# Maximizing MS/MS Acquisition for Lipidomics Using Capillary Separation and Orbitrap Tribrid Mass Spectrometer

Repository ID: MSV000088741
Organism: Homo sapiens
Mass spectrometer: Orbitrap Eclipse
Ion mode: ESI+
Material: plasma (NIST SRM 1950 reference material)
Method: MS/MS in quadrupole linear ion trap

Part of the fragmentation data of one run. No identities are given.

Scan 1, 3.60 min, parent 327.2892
56.9020 9
59.0350 3
66.9800 8
68.9821 3
84.9960 9
95.0960 8
99.0321 100
105.0820 3
113.0040 3
137.0960 4
153.0661 21
163.9170 3
174.9500 10
213.1380 3
214.9290 4
228.2050 4
229.0650 6
233.0330 26
251.1171 16
309.2020 5

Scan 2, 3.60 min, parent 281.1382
56.9090 56
68.9140 11
71.0860 20
72.9500 67
81.0091 34
83.0350 16
85.0260 13
89.0811 13
91.0280 55
95.0830 25
97.0550 20
108.9911 18
121.0230 13
125.0071 16
133.1130 11
135.1071 9
137.1061 11
149.0360 16
150.0800 20
150.9800 25
156.9840 12
160.9671 11
179.0540 12
222.9341 10
235.2460 11
239.0580 9
265.0170 48
267.0270 100

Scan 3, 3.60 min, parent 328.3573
56.9980 10
58.9050 3
73.0730 15
85.0260 4
88.0530 4
91.0310 9
99.0140 6
104.9480 3
111.1290 9
142.0310 4
153.9191 5
191.0831 3
196.1700 3
221.0401 93
225.0740 29
226.2760 3
227.1480 7
229.1460 4
230.0711 4
232.8590 3
233.1840 4
239.0220 100
246.7761 4
248.8980 4
251.9740 3
275.1050 4
311.1251 7

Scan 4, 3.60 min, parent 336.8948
59.9050 18
65.0401 26
67.0590 35
86.9430 100
93.1221 18
94.9950 19
109.0770 17
120.1001 31
130.0110 17
142.0730 30
162.9950 19
171.1571 17
173.1460 24
193.0531 32
194.8611 35
196.0061 47
223.7660 18
235.0121 27
239.1791 17
242.9191 18
250.9001 35
254.9700 23
258.9520 22
264.0380 16
290.8000 33
308.8010 22
309.1280 38
319.1920 62

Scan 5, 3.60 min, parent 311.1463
57.0050 3
69.0260 6
70.9850 4
73.0110 9
91.0401 23
96.9780 4
101.0251 5
221.0741 74
223.1090 4
224.9910 35
227.0020 10
239.1380 100

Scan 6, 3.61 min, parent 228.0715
54.9251 100
55.9360 34
56.9790 27
59.9561 31
66.8920 8
72.9221 18
73.9490 11
83.0700 59
84.0380 36
90.9860 8
95.0591 45
96.0781 12
97.0921 19
101.0340 8
107.1211 9
108.0371 15
109.0630 18
119.1570 10
121.0150 8
122.0740 14
124.0620 10
136.9980 11
147.0950 9
148.9690 16
150.0151 11
186.2390 11
200.1021 22
210.9491 7

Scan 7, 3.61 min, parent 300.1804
56.9880 100
66.9360 15
69.0081 27
71.0780 38
83.0221 41
88.9680 23
100.0610 12
102.0190 12
107.0040 12
111.0350 24
122.8640 32
133.1621 16
141.1320 14
149.1001 13
160.9901 14
169.9531 12
183.0641 14
205.1481 21
215.0780 17
228.9520 15
229.9480 12
238.2710 15
265.2171 27
272.0791 24
281.9281 50
282.3430 13
283.1420 17
284.0191 22

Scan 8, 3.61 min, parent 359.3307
54.9630 6
73.0190 5
90.9031 5
99.0520 100
100.0800 50
149.0760 4
177.1710 5
226.0921 9
237.9530 6
239.2471 3
269.1380 3
270.0490 16
306.1591 4
341.0150 9

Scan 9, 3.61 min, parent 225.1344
54.9131 100
56.9911 7
69.0170 7
79.0770 10
81.1060 32
82.9810 3
95.0140 4
97.0740 5
105.0601 77
108.9871 4
123.0521 4
137.0620 3
147.0430 13
150.9491 3
164.9450 4
197.0441 9
207.1020 4
209.0430 5
210.9550 4

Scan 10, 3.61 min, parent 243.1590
54.9590 100
56.9430 54
69.0341 16
81.1160 25
84.0061 18
95.1121 19
105.0280 30
109.1360 27
111.1250 18
112.9650 88
119.0410 36
121.0461 16
122.9871 21
126.1231 22
130.9200 27
134.9981 35
143.0400 16
158.0620 19
159.0200 63
160.9650 19
175.0751 19
183.0800 17
187.1240 24
197.1621 25
202.0950 18
217.0961 18
224.8881 26
225.2520 16

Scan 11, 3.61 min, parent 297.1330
57.0740 19
69.0170 18
71.0370 12
73.0411 26
74.9771 6
81.0401 12
83.0390 13
91.0401 35
91.9150 7
93.0391 16
95.0780 6
96.9760 10
107.0010 4
121.1010 6
139.1081 4
161.0241 4
181.9420 4
201.1950 4
223.0731 6
225.0160 44
225.7381 7
226.0860 15
226.9980 100
229.0510 24
266.9671 5
279.0760 5
281.0970 13
282.8490 22

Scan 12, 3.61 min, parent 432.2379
68.9601 4
89.0981 5
99.0470 9
119.0820 100
129.0801 3
133.0571 5
135.0660 43
213.0751 3
281.1431 8
361.9590 8
372.0060 4
397.1580 3
413.9971 13
414.3150 6
415.3570 5

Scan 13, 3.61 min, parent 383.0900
71.0061 54
97.0440 49
108.9730 27
125.9521 31
146.8880 32
158.0050 30
163.9930 47
164.8630 51
189.1481 32
199.1890 37
214.2381 35
241.7891 80
242.1110 74
247.1080 33
253.1501 29
286.9180 49
291.0980 52
294.9410 32
314.7160 37
323.0881 44
326.1131 27
326.9641 100
327.3010 52
337.0571 45
341.9351 30
343.6520 37
355.0001 62
365.0610 38

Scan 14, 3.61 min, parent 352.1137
54.9560 8
99.0510 100
101.0851 15
102.0150 5
231.8801 5
281.2040 4

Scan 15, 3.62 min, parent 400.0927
54.9450 29
57.0230 19
70.9590 51
71.9640 17
82.9900 27
88.0480 100
101.0520 61
101.8620 24
109.1370 23
111.1110 53
129.0501 51
147.0271 25
199.1201 51
200.0810 59
210.0411 28
212.9030 18
213.2350 16
214.0850 43
241.0881 17
243.0290 17
244.0840 17
259.1420 28
281.8221 18
300.2401 39
301.2310 16
315.0610 20
329.2290 24
349.6770 17

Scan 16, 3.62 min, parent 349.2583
57.0190 22
58.8960 8
80.9710 15
90.9140 6
95.0870 9
99.0430 10
101.0260 7
125.1051 6
135.0991 7
147.0810 100
148.9621 45
152.9260 7
175.1361 12
181.0641 11
204.8161 7
207.1440 7
210.0700 7
229.0920 40
235.0411 7
247.0420 6
270.9771 7
276.7760 10
289.2110 15
291.2700 9
293.2600 6
305.0710 8
313.3080 6
331.1151 18

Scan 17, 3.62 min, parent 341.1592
72.9471 41
74.9040 17
83.0331 13
90.9920 54
92.0330 8
93.0311 12
99.0820 9
101.0000 12
105.0260 73
129.0470 13
135.1320 10
138.8410 7
143.1860 8
145.0661 8
163.0370 100
176.7840 6
202.0831 10
209.1670 7
213.2500 7
220.1350 17
232.8290 6
240.3020 19
246.8561 6
282.9050 7
300.9920 7
325.0920 17
326.7230 8
327.1411 8

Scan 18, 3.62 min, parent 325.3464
54.9060 20
56.9630 100
69.0080 36
71.0681 70
83.0840 65
85.0251 58
86.9380 15
96.9610 22
111.0461 30
121.1041 26
125.0980 19
135.1391 15
152.9681 21
155.1250 13
174.9321 18
185.0311 11
201.0870 28
203.0291 10
213.1430 12
223.2470 20
251.1290 19
253.2180 10
265.1761 23
267.0590 11
270.7230 11
289.3320 21
307.0410 45
308.2020 13

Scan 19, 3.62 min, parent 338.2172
58.9450 8
69.0020 7
87.0200 19
89.0720 7
95.0670 5
101.0141 100
111.1500 16
123.0760 12
129.0541 10
131.1350 9
141.8450 6
143.1310 6
163.0680 11
167.9771 6
170.8511 6
171.1690 7
178.9831 6
189.0911 5
211.0501 7
240.9900 5
255.9681 6
260.9420 11
263.0060 6
277.1551 6
284.7040 5
285.0930 9
303.1901 9
320.1700 13

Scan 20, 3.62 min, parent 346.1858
56.8920 18
82.9550 17
83.8760 12
91.0471 14
98.9170 33
102.0221 18
108.0170 100
109.0900 14
122.9721 18
128.9710 17
148.8821 17
162.0330 11
163.9300 11
164.8330 11
175.0081 34
180.2090 14
186.9801 13
199.0570 21
201.0160 12
209.1761 11
222.9510 13
223.2600 12
293.0570 25
311.3420 16
317.7580 14
318.2251 15
328.0451 21
338.1640 16

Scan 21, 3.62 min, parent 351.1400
57.0171 7
58.9310 13
81.0791 8
90.9211 6
95.1250 7
96.9621 9
99.0771 10
101.0560 100
114.9130 11
123.0421 8
125.0230 9
127.1710 7
148.8500 7
151.1211 8
152.9650 6
159.0161 6
171.1200 18
172.0290 6
178.9500 8
193.0260 10
210.9461 11
219.0531 8
221.0041 8
228.0980 43
236.8561 7
252.8851 8
273.1250 8
305.0471 9

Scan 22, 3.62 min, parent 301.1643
54.9641 31
56.9520 25
69.0081 32
95.0520 28
99.0200 54
112.9860 24
133.0680 20
137.0280 18
142.0321 19
147.0691 27
154.9520 20
159.1181 23
161.0090 21
173.1410 35
185.0300 18
198.9680 23
200.8650 18
210.9340 19
215.9880 57
241.2120 37
241.9770 100
243.0631 29
255.0960 70
259.7820 36
266.0890 20
273.0081 27
283.1680 69
284.9620 19

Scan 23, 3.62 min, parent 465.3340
91.0480 12
96.9900 23
131.0281 10
135.0241 28
136.9220 10
150.9830 13
168.9971 12
179.0631 49
196.0640 10
223.2281 62
230.9730 14
238.9551 15
265.2080 13
297.1970 10
307.3531 9
325.0941 10
335.1240 10
337.1210 11
342.9670 20
344.9901 15
347.2630 10
360.9660 15
363.0871 100
385.1581 9
395.2610 13
404.1300 9
432.9380 31
449.0871 17

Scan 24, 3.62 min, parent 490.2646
99.0310 100
119.9081 11
141.9940 24
164.9990 11
166.0600 10
191.0581 13
213.0321 10
221.0840 20
237.8070 9
286.9010 9
301.2131 17
304.0130 22
313.2570 14
316.0811 9
322.1890 12
337.1691 13
338.3610 17
396.8790 10
401.7480 9
413.2190 12
416.2670 32
419.2880 23
419.8930 23
444.9080 11
454.0610 18
472.1920 9
473.1180 30
473.5520 15

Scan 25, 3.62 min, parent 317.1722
56.9980 36
69.0770 41
71.0090 26
71.9001 21
80.9671 30
83.0770 48
95.0280 52
97.0531 33
101.1250 21
104.9650 24
110.9740 20
123.1600 37
133.1401 24
135.0571 99
148.9730 28
160.9501 25
164.8160 20
173.1511 27
175.0450 29
189.1601 24
205.0051 26
215.0351 38
217.1660 21
229.1470 43
237.2990 19
249.0831 47
273.0221 31
299.2160 100

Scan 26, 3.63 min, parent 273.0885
56.9730 100
66.9670 26
69.0730 24
71.0910 26
83.0640 50
107.1431 43
109.0211 71
111.0011 24
120.9471 58
131.0230 30
133.1100 37
135.0920 37
137.1351 36
145.0791 36
149.1890 52
158.8240 44
162.0711 36
163.1060 34
170.9910 44
175.0890 43
176.9560 46
193.0760 27
196.9401 33
199.1461 30
215.0510 81
219.0760 44
232.0111 31
254.9660 93

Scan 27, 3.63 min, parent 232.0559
55.0360 52
69.0741 16
83.0481 13
87.9880 11
94.9690 46
97.0041 56
99.0530 95
100.0990 23
104.9521 16
108.9410 19
110.9850 23
116.8631 16
121.0941 20
121.9601 13
127.0910 12
136.0990 13
139.0540 28
149.9111 12
157.8980 25
160.9200 12
162.0291 15
194.0670 16
204.1280 100
206.0080 38
211.9451 12
213.9701 11
214.8371 50
215.1770 20

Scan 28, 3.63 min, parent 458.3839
84.0190 24
86.0851 21
87.9090 19
99.9911 25
109.1031 60
127.0410 100
131.0211 15
152.9321 21
179.1630 47
181.0780 50
203.1440 16
209.8730 17
245.0510 20
263.2230 14
295.1071 15
299.0100 14
309.0650 14
315.8810 17
326.7900 14
334.9280 68
352.4360 27
363.6730 28
387.2140 25
401.0510 18
421.7081 22
440.6980 14
441.0080 16
453.8031 57

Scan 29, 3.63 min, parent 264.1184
69.1030 30
70.9261 32
101.0610 32
103.9300 13
108.9591 11
114.9940 14
120.1051 13
127.0090 32
134.9520 34
141.1410 31
149.0100 13
157.9521 14
162.0030 21
163.0171 15
165.8560 12
174.0791 17
179.9950 13
186.0260 15
202.8430 16
203.9830 100
218.2261 21
221.9530 92
228.1910 22
229.2880 26
231.0450 18
235.9020 27
246.1961 60
247.1301 22

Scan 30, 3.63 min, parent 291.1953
56.9521 67
58.9230 22
67.0221 10
69.0611 11
83.0460 20
85.0531 11
94.9710 19
97.0770 11
101.0380 9
105.0760 21
119.0830 9
121.0120 100
132.9830 10
134.9381 18
136.9740 14
139.1311 15
141.0360 14
149.1221 18
151.0261 19
159.0811 9
163.0111 19
179.0020 23
193.1641 12
197.0330 52
213.0181 18
216.8821 11
245.1280 10
273.2330 26

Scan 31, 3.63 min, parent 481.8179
99.0281 21
135.0220 13
179.1491 16
316.0890 14
320.3330 16
331.3120 18
341.0100 16
341.7820 14
351.2450 16
351.9960 18
363.7881 16
389.4761 22
389.8710 27
407.1731 22
407.7940 100
414.3761 14
424.0930 15
424.6750 14
425.9870 58
426.4020 36
431.1540 21
434.0831 27
435.0751 17
438.4030 15
443.4601 17
443.8540 27
445.7420 16
464.2710 14

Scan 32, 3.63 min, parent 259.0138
56.9550 26
69.0290 16
70.9950 18
83.0701 17
86.0280 22
95.0180 23
98.9861 26
100.9651 37
109.0790 16
111.0791 62
114.0800 15
119.1150 20
129.0240 66
129.9860 17
133.0751 14
142.1100 22
150.0480 14
156.9360 28
158.9140 100
167.0340 19
174.9941 21
185.0361 30
201.0340 22
203.1701 16
213.0161 50
215.0340 86
217.2010 20
240.9641 22

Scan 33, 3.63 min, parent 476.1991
148.9890 51
150.9010 27
166.9720 40
167.9740 51
221.2130 28
222.0191 48
223.1890 59
225.2320 27
225.7811 33
226.1720 45
227.0760 78
228.0670 46
228.9470 25
238.8180 27
239.9971 98
240.8960 62
285.9081 37
295.9670 28
297.2640 26
297.9401 61
298.7101 33
301.1971 38
301.9170 54
302.2180 34
358.0860 26
369.9521 28
372.0921 100
460.7421 27

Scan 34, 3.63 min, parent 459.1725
73.0390 38
91.0221 25
119.0880 20
148.9690 75
149.9390 62
166.9491 89
168.0140 53
221.0420 48
221.8090 9
222.1540 43
225.0580 100
226.1830 98
227.1061 22
228.1540 23
239.0361 86
240.0410 77
281.1831 14
282.0990 14
294.9741 14
296.0840 38
298.0171 9
298.9420 31
299.3700 36
300.0140 89
313.8930 13
356.2641 15
369.4500 9
370.0930 44

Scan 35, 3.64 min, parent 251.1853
57.0080 63
59.9001 58
76.8911 15
84.9370 14
90.0080 8
96.0390 18
99.0200 10
101.0940 38
121.0941 21
132.9611 9
149.0340 26
150.0241 23
150.8940 14
152.0250 10
162.9981 11
170.1690 23
176.1140 9
184.9700 10
192.0321 8
193.0471 23
196.1350 45
201.1030 8
206.1581 8
216.0421 12
224.1390 27
229.0650 12
234.2460 13
235.2000 100

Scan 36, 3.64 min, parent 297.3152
55.0021 50
56.9410 22
69.0391 18
71.0360 13
73.0161 21
75.0230 6
79.0250 8
81.0010 26
83.0310 8
85.0900 6
87.1150 5
90.9930 27
93.0850 6
95.1250 7
97.0921 9
111.1070 7
121.0290 5
123.0490 5
125.0800 9
139.0911 5
224.9940 42
225.9920 21
226.9960 100
229.0490 16
265.0980 5
279.1821 5
280.8980 9
283.0020 18

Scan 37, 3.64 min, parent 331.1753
54.9550 6
71.0560 4
73.0391 4
80.9480 4
91.0200 6
95.0300 4
99.0201 100
108.1340 24
135.0131 4
149.0250 4
170.8641 3
175.0891 4
176.8150 4
215.1181 4
229.0110 4
259.0981 3
271.0350 11
313.2810 3

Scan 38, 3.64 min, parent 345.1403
83.0260 3
91.0911 7
99.0450 4
129.0180 5
146.9790 3
151.0380 5
161.0160 4
163.0510 3
165.0941 3
175.0011 3
184.1531 4
203.2171 4
204.0520 22
207.2251 4
215.1730 6
222.0220 100
225.1731 3
243.0751 4
275.0930 5
284.9500 6
287.3280 5
308.9371 4
327.3000 5

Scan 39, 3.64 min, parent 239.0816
57.0041 31
66.9780 9
69.0071 12
70.9690 14
73.0450 40
81.0870 19
85.0540 15
89.0060 51
91.0000 65
95.0160 30
97.0740 9
104.9970 47
109.0890 15
119.0390 14
121.1271 12
123.0851 32
133.0360 18
137.0780 12
140.9761 11
148.9081 9
151.0170 11
163.0321 23
165.0450 10
183.0950 9
192.9351 12
197.0430 11
210.8961 11
221.1270 100

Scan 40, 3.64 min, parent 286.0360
54.9781 25
56.9711 100
69.0241 19
70.9750 26
84.9480 19
88.0061 21
95.0770 25
125.0630 31
143.0930 26
144.9580 80
160.0660 23
160.9390 29
162.9660 66
172.8880 24
174.1211 23
178.8331 24
203.9921 17
215.2731 17
217.0240 88
218.9121 91
244.7281 34
245.0940 20
251.1740 18
253.9120 17
258.2371 18
262.8620 36
268.1821 18
269.7540 22

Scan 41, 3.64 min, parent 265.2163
42.9460 24
54.9530 20
56.9360 63
58.9420 100
68.9620 23
81.0060 38
95.1070 36
97.0240 30
109.0550 82
117.0851 28
134.9971 27
137.1680 22
143.1050 23
147.0271 37
149.0011 80
153.0700 31
158.8980 39
163.1181 23
177.0570 43
189.1140 19
191.0190 30
200.9641 32
204.9790 20
207.0420 23
208.9450 20
219.2640 27
229.2550 32
247.1260 65

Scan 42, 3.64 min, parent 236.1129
57.0220 18
57.9610 5
76.9560 4
95.0270 46
104.0440 8
105.0050 5
132.9661 4
140.9780 48
158.9490 4
180.0290 20
218.0911 4
219.0390 100

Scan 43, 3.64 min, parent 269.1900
56.9810 84
58.0530 100
68.9430 60
70.0920 20
71.0980 33
85.0890 57
93.0650 23
95.0340 23
131.0491 25
134.9940 28
137.0820 17
142.0840 27
149.1401 17
150.9940 24
153.0640 48
173.1841 21
174.9821 18
176.8460 22
186.1551 20
190.0231 20
225.9160 35
230.0061 40
234.1650 20
236.9380 28
237.2741 27
253.8511 31
254.2851 62
255.1470 17

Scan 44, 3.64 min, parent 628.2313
149.0421 29
166.9811 31
221.1530 58
223.0080 56
224.9511 49
225.7380 33
227.0920 81
239.0650 28
240.8590 50
241.9581 35
243.1261 28
283.2200 16
295.1561 18
296.1270 16
297.1860 46
298.2050 24
298.9610 27
301.0041 100
301.3600 15
355.0781 33
360.9531 19
371.2070 68
426.2121 21
462.8730 21
542.2850 14
581.9531 15
592.1390 30
607.9960 13

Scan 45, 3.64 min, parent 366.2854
58.9470 31
69.0420 6
80.9890 10
82.0000 7
88.0961 34
88.9351 25
101.0930 100
116.9860 12
134.9740 10
144.9641 9
146.9591 7
149.9540 8
157.0060 33
170.8650 7
175.0540 6
202.9581 15
219.0691 14
221.2360 9
234.0670 10
235.2760 7
242.9821 13
259.9390 11
271.1770 14
284.9700 9
307.2710 6
319.7550 6
320.0771 17
324.1790 8

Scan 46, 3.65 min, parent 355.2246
72.9270 56
91.0390 64
268.9341 12
284.9791 100
302.9861 4

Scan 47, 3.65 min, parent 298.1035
58.9240 16
69.0971 13
69.9680 15
71.0840 24
73.9681 24
80.9320 20
85.0290 13
87.0311 25
91.0630 55
92.0380 24
92.9530 21
99.1090 43
109.1361 16
123.0060 14
134.9050 12
165.1330 15
182.0200 19
183.0560 13
224.9360 18
226.2030 42
227.0760 42
228.0100 100
267.9260 25
269.9250 15
279.9931 12
281.8410 19
282.9700 19
284.0291 31

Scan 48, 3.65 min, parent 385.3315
73.0310 21
91.0510 16
99.0670 18
148.9660 18
167.0000 20
221.0810 40
225.0410 100
227.0611 14
239.0320 54
243.9900 4
281.0810 6
295.1090 14
298.3100 4
298.9401 22
313.0920 6

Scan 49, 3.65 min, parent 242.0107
54.9620 6
57.0490 23
69.0870 6
81.0291 11
84.9990 5
86.0540 58
87.9970 20
111.0540 10
114.0280 29
126.0860 42
142.0541 7
155.1351 6
157.9800 100
159.9550 27
170.9310 4
175.9550 26
179.1400 7
182.1360 5
189.1800 8
197.9300 7
199.8940 14
207.0891 8
214.1700 27
215.9020 55
219.7430 5
224.1650 5
234.0960 9
240.0920 5

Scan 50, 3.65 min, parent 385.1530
72.9600 26
74.0290 14
91.1151 27
92.9740 13
99.0470 12
149.0650 30
161.9580 18
167.1111 17
221.1260 19
222.9440 48
225.0961 89
226.2230 31
227.0120 100
228.9690 25
238.9010 19
239.2491 18
240.0030 14
241.1520 47
244.8880 12
245.8200 34
246.2360 14
294.9830 11
297.0331 23
298.1170 18
299.0510 18
300.1550 13
300.9930 32
331.2400 15

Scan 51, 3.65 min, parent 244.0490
54.9080 58
68.9730 4
72.9970 23
83.0571 100
84.8880 7
102.9511 3
111.9550 6
132.0291 4
157.9781 5
159.9370 22
163.0090 4
188.0730 6
215.9951 12
226.1270 6
